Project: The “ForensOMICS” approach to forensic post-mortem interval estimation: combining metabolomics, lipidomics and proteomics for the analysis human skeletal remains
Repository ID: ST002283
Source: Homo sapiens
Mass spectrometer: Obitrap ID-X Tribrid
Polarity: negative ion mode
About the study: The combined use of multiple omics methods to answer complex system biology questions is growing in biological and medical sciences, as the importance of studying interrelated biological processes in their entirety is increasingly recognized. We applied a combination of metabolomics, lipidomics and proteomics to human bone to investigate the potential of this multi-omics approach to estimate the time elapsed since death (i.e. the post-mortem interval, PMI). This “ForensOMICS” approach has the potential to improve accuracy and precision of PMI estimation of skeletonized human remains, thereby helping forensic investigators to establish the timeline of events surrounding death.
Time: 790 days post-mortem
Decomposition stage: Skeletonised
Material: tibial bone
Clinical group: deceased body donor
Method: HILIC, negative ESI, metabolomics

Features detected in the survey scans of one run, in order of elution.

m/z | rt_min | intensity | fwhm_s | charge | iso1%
656.822 | 8.77 | 2.5e4 | 5 | - | -
725.604 | 8.78 | 8.2e4 | 6 | - | -
500.849 | 8.78 | 3.0e4 | 20 | - | -
512.876 | 8.79 | 2.9e4 | 53 | - | -
614.526 | 8.80 | 1.2e5 | 6 | 1 | 37
845.415 | 8.80 | 4.4e4 | 19 | - | -
598.852 | 8.80 | 3.5e4 | 31 | - | -
723.407 | 8.80 | 2.6e4 | 19 | - | -
776.599 | 8.80 | 2.6e4 | 6 | - | -
618.847 | 8.80 | 2.4e4 | 33 | - | -
640.837 | 8.81 | 7.2e4 | 56 | - | -
886.460 | 8.81 | 4.9e4 | 40 | 1 | 90
641.545 | 8.81 | 4.6e4 | 4 | - | -
726.607 | 8.81 | 4.4e4 | 4 | - | -
767.579 | 8.81 | 3.6e4 | 32 | - | -
785.648 | 8.81 | 3.6e4 | 4 | 1 | 54
841.472 | 8.81 | 3.5e4 | 44 | - | -
742.618 | 8.81 | 3.3e4 | 9 | 1 | 73
732.589 | 8.81 | 3.1e4 | 5 | - | -
515.895 | 8.81 | 3.1e4 | 50 | - | -
462.878 | 8.81 | 2.7e4 | 60 | - | -
739.535 | 8.81 | 2.6e4 | 9 | - | -
833.451 | 8.81 | 2.5e4 | 65 | - | -
446.261 | 8.81 | 2.5e4 | 55 | - | -
726.532 | 8.82 | 1.2e5 | 5 | 1 | 48
872.680 | 8.82 | 8.4e4 | 5 | 1 | 62
763.457 | 8.82 | 6.1e4 | 52 | - | -
642.835 | 8.82 | 3.1e4 | 20 | - | -
502.856 | 8.82 | 2.5e4 | 11 | - | -
862.651 | 8.82 | 2.3e4 | 5 | - | -
680.543 | 8.83 | 6.2e4 | 4 | - | -
628.871 | 8.83 | 2.6e4 | 32 | - | -
774.804 | 8.83 | 2.5e4 | 35 | - | -
846.665 | 8.84 | 8.9e4 | 7 | 1 | 57
733.551 | 8.84 | 7.6e4 | 5 | 1 | 59
517.298 | 8.84 | 5.5e4 | 14 | 1 | 42
1146.679 | 8.84 | 2.8e4 | 5 | - | -
566.901 | 8.84 | 2.5e4 | 58 | - | -
971.717 | 8.84 | 2.4e4 | 5 | - | -
1006.692 | 8.85 | 1.1e5 | 5 | 1 | 76
672.568 | 8.85 | 1.1e5 | 6 | - | -
1152.695 | 8.85 | 6.8e4 | 5 | 1 | 63
674.567 | 8.85 | 4.1e4 | 5 | 1 | 64
1074.680 | 8.85 | 2.9e4 | 5 | 1 | 85
452.860 | 8.85 | 2.8e4 | 4 | - | -
626.545 | 8.86 | 5.9e4 | 4 | 1 | 35
599.526 | 8.87 | 1.0e5 | 5 | 1 | 44
634.820 | 8.87 | 4.5e4 | 34 | - | -
723.533 | 8.87 | 3.6e4 | 4 | - | -
894.649 | 8.87 | 2.7e4 | 12 | - | -
656.581 | 8.88 | 7.9e4 | 5 | 1 | 40
877.550 | 8.88 | 6.7e4 | 19 | 1 | 81
673.571 | 8.88 | 6.4e4 | 6 | - | -
673.392 | 8.88 | 6.4e4 | 75 | - | -
646.552 | 8.88 | 4.3e4 | 5 | 1 | 42
377.243 | 8.88 | 3.7e4 | 46 | - | -
670.552 | 8.88 | 2.6e4 | 4 | - | -
772.795 | 8.88 | 2.5e4 | 19 | - | -
416.282 | 8.89 | 6.1e4 | 43 | - | -
943.632 | 8.89 | 4.9e4 | 5 | 1 | 71
970.713 | 8.89 | 3.6e4 | 6 | - | -
608.319 | 8.89 | 2.4e4 | 13 | - | -
980.676 | 8.90 | 9.6e4 | 5 | 1 | 67
1126.680 | 8.90 | 5.0e4 | 5 | 1 | 55
1048.664 | 8.90 | 3.2e4 | 4 | - | -
921.597 | 8.90 | 2.7e4 | 20 | - | -
799.592 | 8.90 | 2.5e4 | 9 | - | -
827.509 | 8.90 | 2.4e4 | 18 | - | -
489.285 | 8.90 | 2.3e4 | 15 | - | -
814.639 | 8.90 | 5.4e4 | 5 | 1 | 51
822.610 | 8.90 | 5.3e4 | 24 | - | -
944.699 | 8.90 | 3.6e4 | 5 | - | -
638.570 | 8.90 | 3.4e4 | 9 | 1 | 43
844.630 | 8.90 | 3.2e4 | 8 | - | -
680.581 | 8.90 | 2.4e4 | 4 | - | -
641.545 | 8.93 | 9.2e4 | 5 | 1 | 42
676.562 | 8.93 | 4.1e4 | 3 | - | -
738.532 | 8.93 | 3.7e4 | 5 | - | -
686.591 | 8.94 | 9.3e4 | 5 | 1 | 47
739.535 | 8.94 | 4.4e4 | 5 | - | -
688.562 | 8.94 | 3.0e4 | 5 | - | -
840.654 | 8.95 | 4.3e4 | 5 | 1 | 73
1113.573 | 8.95 | 3.1e4 | 5 | - | -
829.632 | 8.95 | 2.8e4 | 5 | - | -
1181.560 | 8.95 | 2.6e4 | 6 | - | -
583.213 | 8.95 | 2.5e4 | 36 | - | -
774.484 | 8.96 | 1.1e5 | 74 | 1 | 41
1129.620 | 8.96 | 1.0e5 | 5 | 1 | 55
983.617 | 8.96 | 8.9e4 | 6 | 1 | 64
1191.590 | 8.96 | 5.9e4 | 6 | 1 | 74
840.470 | 8.96 | 5.6e4 | 8 | - | -
874.662 | 8.96 | 4.9e4 | 6 | 1 | 61
972.658 | 8.96 | 4.9e4 | 14 | 1 | 85
1197.608 | 8.96 | 4.8e4 | 5 | 1 | 43
700.606 | 8.96 | 4.7e4 | 4 | 1 | 45
1119.591 | 8.96 | 4.1e4 | 4 | 1 | 84
942.645 | 8.96 | 3.5e4 | 3 | - | -
654.564 | 8.96 | 3.5e4 | 5 | 1 | 43
1045.586 | 8.96 | 2.9e4 | 5 | 1 | 63
1187.577 | 8.96 | 2.9e4 | 7 | 1 | 71
